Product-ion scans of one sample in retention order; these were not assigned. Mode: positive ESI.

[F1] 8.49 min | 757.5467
strong (>30%): 757.5479
medium (5-30%): 158.9608 261.1471 401.2302 402.2266 417.2534 501.2798 503.2963 755.5466
weak (<5%): 137.1020 144.8861 226.9571 345.2224 435.2468 601.4461 603.4402 670.4586 753.6113

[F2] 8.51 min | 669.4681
strong (>30%): 669.4675
weak (<5%): 226.9544 265.9620 362.9340 391.2443 640.4384 666.4853 667.1338 667.3979 667.4579 667.6801

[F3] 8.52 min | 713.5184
strong (>30%): 713.5180
medium (5-30%): 669.4686 711.4843
weak (<5%): 158.9642 198.9715 205.8145 219.0656 226.9550 259.0763 347.1668 431.2722 432.2435 439.3044 510.9771 569.8959 620.9198 669.9709 710.5327

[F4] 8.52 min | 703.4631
strong (>30%): 669.4653 669.9689 701.4985
medium (5-30%): 226.9524 265.9649 294.9432 347.1943 362.9250 365.1339 417.2285 418.2263 430.9167 443.3426 445.2958 670.4717 670.9686 700.4768 700.5222

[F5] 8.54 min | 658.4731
strong (>30%): 401.2284 402.2297 658.4728
medium (5-30%): 115.1066 117.0907 173.1536 185.1337 214.1548 226.9531 346.2031 371.2407 403.2369 429.2766 430.9037 654.9404 655.4485 655.9391 656.4673

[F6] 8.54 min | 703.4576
strong (>30%): 669.4660 669.9656 670.4643
medium (5-30%): 226.9529 362.9259 417.2240 668.9578 670.9706 671.4666 700.4692 701.4976
weak (<5%): 294.9415 365.1373 418.2257 432.9246 545.4131 599.4126 668.9941

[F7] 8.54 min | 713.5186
strong (>30%): 713.5115
medium (5-30%): 238.1513 294.2159 310.9666 359.2161 361.2343 362.2332 387.2336 401.2241 414.3036 416.2877 429.2507 575.2758 695.4793 697.1375 710.5017 711.4708 711.5154

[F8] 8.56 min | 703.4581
strong (>30%): 669.4651 669.9664
medium (5-30%): 226.9515 365.1383 417.2241 668.4448 670.4716 670.9716 671.4741 700.4946 701.4939
weak (<5%): 362.9276 419.2349 447.3045 545.4167 668.4639 668.9496 701.8032

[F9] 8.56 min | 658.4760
strong (>30%): 173.1539 185.1362 401.2292 402.2329 654.9479 655.4489 658.4760
medium (5-30%): 115.1080 117.0952 214.1524 243.1745 311.2217 371.2403 427.3016 485.3413 543.3938 551.3294 656.4769

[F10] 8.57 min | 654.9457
strong (>30%): 401.2325 654.9439
medium (5-30%): 116.1139 119.1136 159.1360 173.1546 185.1336 214.1563 226.9501 311.2250 370.2538 387.2738 402.2310 411.3640 429.2914 652.4612 652.5172 652.5839

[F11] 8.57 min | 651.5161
strong (>30%): 129.9823 648.4862 648.5289 649.4695 651.5223
medium (5-30%): 123.0808 145.0987 149.1011 234.0724 269.1745 326.2102 391.2611 392.8224 582.3857 609.4614 618.4189 631.4292 647.7416

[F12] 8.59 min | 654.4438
strong (>30%): 401.2299 654.4420
medium (5-30%): 173.1560 185.1305 214.1562 223.1000 226.9622 371.2590 399.2210 402.2412 427.3006 429.2870 487.3320 543.3688 590.4327 651.5144 652.4800 652.5327

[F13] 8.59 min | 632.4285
strong (>30%): 226.9523 333.1671 629.4670 630.4507
medium (5-30%): 90.9752 158.9626 294.9306 318.1763 345.2298 362.9258 375.2589 376.2552 430.9117 563.4122 602.4869 616.4582 629.7784 630.4872

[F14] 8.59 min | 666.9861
strong (>30%): 214.1520 226.9501 243.1803 551.3292 601.4462
medium (5-30%): 652.0720 663.4819 664.5114

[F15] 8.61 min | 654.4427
strong (>30%): 401.2298 651.5104 654.4426
medium (5-30%): 115.1068 173.1539 226.9538 231.1917 241.1071 249.1450 289.2409 339.2572 371.2357 389.2323 399.2067 402.2340 411.3648 618.9283 652.5224

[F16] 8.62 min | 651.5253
strong (>30%): 158.9679 216.9176 335.1999 337.1009 338.1116 339.2643 369.2711 399.2035 631.4302 648.4192 648.4843 649.4682 651.5161
medium (5-30%): 217.0816 327.1483 429.2744 499.3870 634.0890

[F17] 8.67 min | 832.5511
strong (>30%): 764.5626 765.5685
medium (5-30%): 226.9551 255.1534 332.2169 348.2743 364.2360 365.3222 610.4473 631.4271 634.5618 685.4153 689.4697 689.9743 766.5783 829.5750 830.2267 830.6142

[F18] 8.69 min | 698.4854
strong (>30%): 226.9517 698.4853
medium (5-30%): 317.1695 323.0428 348.1781 362.9221 390.1466 415.2073 430.9170 445.2545 632.4502 636.6799 669.4623 669.9578 672.7650 695.5396 696.4879 696.5305

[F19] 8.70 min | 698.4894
strong (>30%): 698.4893
medium (5-30%): 226.9489 294.9343 417.2260 430.9119 669.4663 695.5330
weak (<5%): 226.9962 287.0874 288.0724 362.9256 437.8058 559.3784 669.9651 681.6650 695.9463 696.4779 696.5322

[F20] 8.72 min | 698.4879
strong (>30%): 698.4879
medium (5-30%): 226.9518
weak (<5%): 158.9640 239.1296 294.9391 362.9230 417.2224 419.2596 629.4706 646.0283 669.4614 673.1143 673.4961 677.7914 695.4610 695.4948 695.5292 696.5064

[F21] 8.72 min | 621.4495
strong (>30%): 621.4496
medium (5-30%): 111.0095 129.9863 158.9632 184.0724 190.0968 195.1040 211.0949 217.0000 292.0990 307.1845 333.1721 433.3538 465.4352 560.5023 618.4500 618.9690 619.4501

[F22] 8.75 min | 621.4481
strong (>30%): 621.4463
medium (5-30%): 109.1044 129.9849 139.1155 211.0927 307.1997 336.2009 357.2711 361.2550 412.3786 433.3371 433.3833 434.3538 465.4502 517.8436 618.4655 619.3867 619.4531

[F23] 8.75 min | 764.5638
strong (>30%): 764.5641
medium (5-30%): 158.9633 226.9524 395.2963 473.1352 485.2870 507.2282 584.5119 697.0313 697.6457 698.4716 698.9813 741.7801 744.0511 760.5536 761.0488 761.5447 762.5583

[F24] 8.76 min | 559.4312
strong (>30%): 275.1596
medium (5-30%): 120.0178 132.1728 184.8927 198.1971 205.0868 216.9199 226.9529 261.1565 276.1568 301.1664 361.2588 447.2570 517.3730 541.4102 556.2379 557.3959 559.4318

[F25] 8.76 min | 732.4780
strong (>30%): 698.4850 698.9870 699.4864
medium (5-30%): 226.9510 419.2353 433.2094 447.2477 449.3256 598.7755 643.4180 697.4833 697.9747 699.9903 702.4704 729.1127 729.5219 729.6095 730.5327

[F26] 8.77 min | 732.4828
strong (>30%): 698.4858 698.9872 699.4926
medium (5-30%): 226.9522 697.4817 697.9866 698.5634 699.9990 700.4930 729.5344 730.5562
weak (<5%): 337.1017 430.9124 564.8790 639.3630 687.4525 697.2700 700.0557

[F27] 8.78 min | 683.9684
strong (>30%): 401.2306 683.9651
medium (5-30%): 173.1545 214.1487 231.1978 243.1800 265.9642 402.2395 403.2419 427.7401 429.2729 545.3707 634.3097 681.2169 681.4651 681.5087 682.1418 682.3748

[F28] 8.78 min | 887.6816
strong (>30%): 887.6777
medium (5-30%): 158.9656 164.9185 345.1944 435.2800 597.4013 629.4089 631.4053 632.4102 885.6575
weak (<5%): 129.9924 233.1116 236.9901 261.1702 359.0562 634.4299 643.4221 802.0751

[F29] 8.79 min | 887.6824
strong (>30%): 887.6814
medium (5-30%): 129.9844 158.9658 226.9538 265.9647 631.4092 747.5311 885.5867
weak (<5%): 95.0884 217.0880 243.9376 430.9127 603.4101 611.4034 629.4100 633.4407 884.6323 885.6479

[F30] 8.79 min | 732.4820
strong (>30%): 698.4883 698.9901 699.4930
medium (5-30%): 226.9525 699.9940 706.8288 729.5306 730.5383
weak (<5%): 216.9186 362.9262 430.9112 447.2677 697.4801 698.8317 700.5026 728.5486 728.9499 729.9703

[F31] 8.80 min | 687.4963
strong (>30%): 115.1132 173.1544 401.2371 429.2669 683.4599 683.9608 684.4771 685.4429 685.4921 687.4961
medium (5-30%): 214.1552 243.1727 272.1939 289.2311 311.2243 402.2350 601.4334 684.9776

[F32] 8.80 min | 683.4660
strong (>30%): 401.2292 683.4703
medium (5-30%): 115.1111 173.1533 174.1530 174.1941 214.1613 226.9510 271.1165 274.1931 313.1913 353.2475 366.1466 402.2368 664.1010 680.5064 681.4719 681.5211

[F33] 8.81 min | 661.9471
strong (>30%): 265.9575 658.4459 659.4857 661.9565
medium (5-30%): 166.0993 226.9520 264.2681 317.1700 320.8696 336.9943 361.2316 377.2298 403.2355 525.4034 527.8996 544.8794 658.9659 659.9498

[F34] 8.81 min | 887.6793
strong (>30%): 887.6774
medium (5-30%): 226.9529 629.3995 630.4062 631.4168 885.6289
weak (<5%): 164.9218 206.0851 233.1116 291.1916 292.2104 484.0901 515.3417 571.3685 675.4103 698.4824 720.4789 884.5962

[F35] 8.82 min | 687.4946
strong (>30%): 115.1151 173.1534 185.1342 243.1732 311.2196 317.1654 371.2476 401.2349 403.2414 429.2726 430.2808 683.4612 683.9642 684.4662 684.5129 684.9655 685.4351 685.5007

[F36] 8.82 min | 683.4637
strong (>30%): 683.4683
medium (5-30%): 115.1169 117.0909 172.9910 173.1525 185.1311 226.9556 271.9211 311.2473 330.2418 338.1013 371.2481 401.2261 401.2684 487.3288 545.3934 629.4402 681.4716

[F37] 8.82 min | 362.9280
strong (>30%): 158.9639 226.9524 243.1022 361.3087
medium (5-30%): 90.9735 129.9897 150.0481 162.0742 163.0700 179.0881 191.0654 227.9581 235.2633 317.2044 335.1851 347.1855 361.2731 361.3767

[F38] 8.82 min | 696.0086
strong (>30%): 226.9487 311.2986 354.8911 369.2478 691.5043 693.4952 693.9988

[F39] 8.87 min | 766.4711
strong (>30%): 226.9544 430.9140 698.4861 698.9887 699.4905 764.0185 764.5201
medium (5-30%): 158.9656 294.9418 362.9250 467.8014 724.7616 744.1861 746.8007 762.4783 762.5862 763.5331 764.8735

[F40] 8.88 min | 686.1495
strong (>30%): 173.1550 185.1284 214.1556 243.1777 401.2310 429.2775 430.2704 683.4601 683.5262 683.9623 684.4745 686.1421
medium (5-30%): 226.9498 347.2145 371.2388 403.2478 427.2450 683.4677

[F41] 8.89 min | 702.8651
strong (>30%): 698.9873 699.4904
medium (5-30%): 226.9519 698.4852 699.9901 700.4885
weak (<5%): 158.9627 304.9819 362.9237 365.1354 417.2205 430.9079 661.9381 698.9130 699.6696 700.1661 700.8990 700.9949

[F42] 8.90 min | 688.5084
strong (>30%): 173.1529 174.1587 185.1342 214.1535 226.9498 231.1961 347.1474 429.2617 487.3219 685.4321 685.5048 686.0071 686.1373 686.4791 686.8076 688.5086
medium (5-30%): 301.2139 684.4064

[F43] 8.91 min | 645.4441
strong (>30%): 233.0749 645.4526
medium (5-30%): 159.1154 232.9109 233.1051 244.9529 291.2010 333.1675 348.2269 359.1716 361.1958 362.1911 363.2137 387.2054 531.3427 566.0401 643.4647 643.4774

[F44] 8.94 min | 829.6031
strong (>30%): 829.6000
medium (5-30%): 151.0735 226.9546 265.1385 265.9628 345.1656 362.9295 545.3217 547.3602 571.3691 602.3997 689.4734 690.4879 793.5364 826.6262 827.5427 827.6083 827.6240

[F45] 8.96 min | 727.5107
strong (>30%): 727.5106
medium (5-30%): 245.2347 262.2537 263.2538 280.2767 365.1492 661.4716 685.4323 698.4938 705.8165 708.5811 723.5748 724.5621 724.8351 725.1732 725.5046 725.8420 725.9923

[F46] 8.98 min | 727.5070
strong (>30%): 727.5046
medium (5-30%): 725.1650 725.8370
weak (<5%): 226.9534 320.8683 546.5511 685.4295 686.4290 698.4930 705.4911 705.8354 706.1611 708.5779 723.5487 724.7116 724.8331 725.4980 725.9805

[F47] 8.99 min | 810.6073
strong (>30%): 158.9644 810.6017
medium (5-30%): 96.8901 101.0622 129.9912 197.9778 200.9497 226.9484 262.2730 265.9592 401.9317 407.0016 531.3708 712.4674 712.5364 806.5690 807.5427 807.5811

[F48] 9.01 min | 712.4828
strong (>30%): 712.4824
medium (5-30%): 158.9662 173.1555 200.9502 214.1611 218.9219 226.9517 365.1395 403.2392 430.9012 445.2450 614.8422 686.4838 692.4655 698.1870 709.5912 710.4974 710.5574

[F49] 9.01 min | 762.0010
strong (>30%): 727.5038 728.0057 728.5101
medium (5-30%): 161.0225 226.9565 337.1011 354.0461 401.9384 429.2700 430.9084 726.5036 727.0131 727.6255 728.0775 729.0014 748.4785 758.5564 759.5590

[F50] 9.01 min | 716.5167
strong (>30%): 173.1519 226.9478 712.4848 712.9858 713.4893 713.5465 714.5209
medium (5-30%): 214.1508 231.1894 243.9434 362.9317 429.2471 430.9116 461.3025 682.7415 686.7951 690.9677 716.5212

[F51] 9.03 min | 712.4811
strong (>30%): 712.4877
medium (5-30%): 214.1584 226.9494 265.9653 304.9812 401.9421 429.2722 431.2595 445.3191 676.4709 679.5285 686.4789 687.5035 691.1059 693.1671 709.4991 709.6138 710.7955

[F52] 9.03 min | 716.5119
strong (>30%): 173.1569 226.9519 397.2800 712.4802 712.9848 713.4839 713.5245 713.5392 714.5381 716.5150
medium (5-30%): 68.9487 158.9597 214.1542 243.1721 289.2328 420.8734 430.9069 662.1565

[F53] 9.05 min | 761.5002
strong (>30%): 727.5043 728.0068 728.5093
medium (5-30%): 218.9205 226.9505 726.9981 729.0143 729.5115 729.9917 757.5164 757.5522 757.5857 758.5543 759.5687
weak (<5%): 265.9640 728.9410 730.0143 759.0402

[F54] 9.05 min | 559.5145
strong (>30%): 233.1145 559.5148
medium (5-30%): 164.9241 200.1390 216.0479 217.0908 226.9427 261.1082 262.1567 263.1525 287.0152 319.1474 329.2511 334.2057 352.8047 391.3681 515.3259 544.4355

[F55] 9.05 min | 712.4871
strong (>30%): 712.4821
medium (5-30%): 115.1091 173.1521 214.1522 226.9573 289.2328 301.2146 304.9721 429.2578 429.2862 631.9606 692.1173 696.4851 708.1366 709.4939 709.7515 710.4898 710.9807

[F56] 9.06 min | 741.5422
strong (>30%): 265.9626 741.5444
medium (5-30%): 158.9629 226.9530 294.9301 362.9286 401.9345 431.1670 459.2757 469.9218 485.2868 607.9073 673.4946 705.4510 737.5181 738.9883 739.5065 739.5438

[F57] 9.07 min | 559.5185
strong (>30%): 559.5163
medium (5-30%): 167.1077 194.1649 226.9597 233.1024 235.1356 249.1447 253.8692 260.1269 273.1598 279.1574 285.9595 303.1896 337.1179 359.1994 510.4058 549.1853 556.7136

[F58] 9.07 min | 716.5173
strong (>30%): 115.1097 117.0902 173.1533 214.1603 243.9425 265.9631 369.2589 397.2749 691.4694 712.4959 712.9835 713.4879 713.5079 713.5202 713.5347 713.5455 714.4531 714.5349

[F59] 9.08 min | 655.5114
strong (>30%): 226.9523 655.5128
medium (5-30%): 266.1524 351.0789 403.2474 434.8929 489.4081 501.8255 508.4086 531.6794 563.6604 583.4280 599.4152 625.9089 652.1018 653.0966 653.4372 653.4891

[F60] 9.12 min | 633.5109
strong (>30%): 158.9647 226.9554 633.5031
medium (5-30%): 129.9920 158.9435 226.0956 228.9702 265.9632 285.1104 317.1733 321.2349 363.2332 365.1413 609.4099 627.7831 630.4564 630.4847 631.4784

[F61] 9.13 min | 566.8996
strong (>30%): 158.9665 226.9525
medium (5-30%): 100.0498 118.1049 132.9063 136.1166 227.9570 255.9433 261.1069 296.9491 360.8646 362.9307 384.1505 430.9160 563.4366 564.4345 564.8621 564.9047

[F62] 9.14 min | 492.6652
strong (>30%): 149.0250 275.1690 490.3454 492.6600
medium (5-30%): 163.0815 226.9514 265.9650 267.1500 279.1615 291.1487 305.1777 318.7908 369.6894 406.7912 407.2887 409.2213 445.3274 489.0928

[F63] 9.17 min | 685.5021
strong (>30%): 401.2302 685.4985
medium (5-30%): 109.9830 132.9838 158.9656 217.1023 226.9516 265.9626 317.1943 402.2311 431.2711 619.5334 620.5225 642.0661 670.4644 681.5345 682.4653 683.4963

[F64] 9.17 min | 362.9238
strong (>30%): 158.9682 163.0785 164.1468 177.8027 226.9524 243.0975 243.1212 308.2800 347.2110 359.2258 361.1543
medium (5-30%): 127.0391 129.9922 134.0200 193.0195 214.1531 257.8995 356.3409

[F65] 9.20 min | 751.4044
strong (>30%): 709.3782 710.3846 711.3796
medium (5-30%): 147.1143 158.9646 226.9511 315.0578 386.1936 421.3438 612.9416 693.3535 694.3467 695.3537 696.3572 712.3823 747.5183 749.5217 749.5605

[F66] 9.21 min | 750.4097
strong (>30%): 709.3817 711.3774
medium (5-30%): 158.9635 226.9569 303.9822 315.0524 388.2042 397.3075 441.2053 469.2873 471.1470 655.3162 693.3466 694.3386 695.3554 710.3796 710.4609 712.3851

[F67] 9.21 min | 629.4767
strong (>30%): 317.1743 629.4724
medium (5-30%): 158.9655 226.9483 315.1531 318.1714 321.2413 345.2012 347.2157 362.9407 365.1385 539.3765 559.4226 559.4537 561.4533 625.7877 626.5004 627.4945

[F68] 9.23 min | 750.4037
strong (>30%): 709.3774 710.3845 711.3784
medium (5-30%): 158.9626 203.0611 226.9477 331.1468 387.2136 401.1847 487.1796 489.1727 653.3235 693.3470 694.3503 695.3466 712.3841 713.3759 747.5167

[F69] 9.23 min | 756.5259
strong (>30%): 712.3857 727.5031 756.5272
medium (5-30%): 158.9631 207.0562 226.9505 362.9265 430.9149 471.3097 675.4495 711.3826 711.5269 713.3846 722.5117 728.0058 752.5653 753.5400 753.5598

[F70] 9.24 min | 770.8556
strong (>30%): 226.9508 362.9240
medium (5-30%): 158.9619 227.9590 285.1887 383.3293 430.9113 431.9375 488.8561 498.8940 701.4896 741.5098 767.5182 767.5608 767.7939 768.0529 768.5164 768.5359

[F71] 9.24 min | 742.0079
strong (>30%): 226.9509 265.9638 362.9240 430.9094 469.9208 739.5135 741.9979
medium (5-30%): 66.0667 173.1553 253.8364 314.9937 317.2105 376.2415 401.9426 485.2919 506.9545 738.4708 740.0103

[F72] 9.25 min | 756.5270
strong (>30%): 756.5309
medium (5-30%): 158.9651 226.9501 231.2004 265.9595 711.3839 712.3818 713.3942 752.5383
weak (<5%): 362.9297 471.3273 592.4977 727.5201 728.0097 753.3872 753.5647 754.0403 754.5786

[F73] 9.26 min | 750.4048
strong (>30%): 709.3820 710.3832 711.3821 712.3830
medium (5-30%): 226.9550 387.2052 471.3306 487.1881 489.1941 521.2189 693.3486 694.3527 695.3478 696.3575 713.3958 717.5207 747.5485 748.5124

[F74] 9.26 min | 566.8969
strong (>30%): 226.9511
medium (5-30%): 130.0035 158.9631 167.0152 174.9137 197.9756 214.9891 216.9206 225.1121 265.9652 282.2779 295.0869 362.9371 367.1422 430.9271 461.2570 564.8875 566.8917

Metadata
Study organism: Homo sapiens
Instrument: maXis
Study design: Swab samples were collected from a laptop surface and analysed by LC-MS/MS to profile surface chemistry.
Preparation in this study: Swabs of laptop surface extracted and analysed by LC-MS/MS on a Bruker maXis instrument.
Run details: setting: laptop surface; material: laptop surface swab
Study: laptop v3
Keywords: Laptop
